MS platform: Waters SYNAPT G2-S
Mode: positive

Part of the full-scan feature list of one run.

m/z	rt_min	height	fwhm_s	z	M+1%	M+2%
476.277	7.56	1.0e3	29	-	-	-
503.104	7.56	1.0e3	32	-	-	-
115.087	7.56	9.5e2	32	-	-	-
846.704	7.56	9.4e2	78	-	-	-
838.239	7.56	8.4e2	29	-	-	-
311.198	7.56	8.2e2	41	-	-	-
207.032	7.56	8.1e2	42	-	-	-
231.082	7.56	7.9e2	24	-	-	-
483.220	7.56	7.6e2	147	-	-	-
276.191	7.56	6.7e2	103	-	-	-
353.216	7.56	6.7e2	32	-	-	-
209.010	7.56	6.5e2	69	-	-	-
128.071	7.56	5.9e2	24	-	-	-
309.188	7.56	5.5e2	126	-	-	-
325.212	7.56	5.5e2	24	-	-	-
775.608	7.56	4.6e2	66	-	-	-
829.653	7.62	9.6e2	98	-	-	-
813.613	7.62	7.5e2	61	-	-	-
290.173	7.62	7.0e2	49	-	-	-
514.289	7.62	5.2e2	32	-	-	-
556.439	7.62	5.1e2	73	-	-	-
603.524	7.62	4.0e2	37	-	-	-
343.295	7.70	8.8e2	81	-	-	-
128.119	7.70	8.1e2	17	-	-	-
176.107	7.81	4.4e2	37	-	-	-
349.328	7.81	4.2e2	40	-	-	-
362.368	7.81	3.9e2	24	-	-	-
752.229	7.89	1.1e3	36	-	-	-
395.167	7.89	8.1e2	78	-	-	-
331.207	7.89	6.7e2	21	-	-	-
629.309	7.89	4.6e2	17	-	-	-
537.164	7.89	4.6e2	33	-	-	-
445.287	7.89	3.8e2	15	-	-	-
128.954	7.89	3.4e2	36	-	-	-
752.239	7.95	7.1e2	44	-	-	-
144.927	8.03	1.1e3	94	-	-	-
392.905	8.03	7.6e2	37	-	-	-
101.009	8.03	6.6e2	40	-	-	-
217.191	8.03	5.5e2	49	-	-	-
313.322	8.03	3.9e2	32	-	-	-
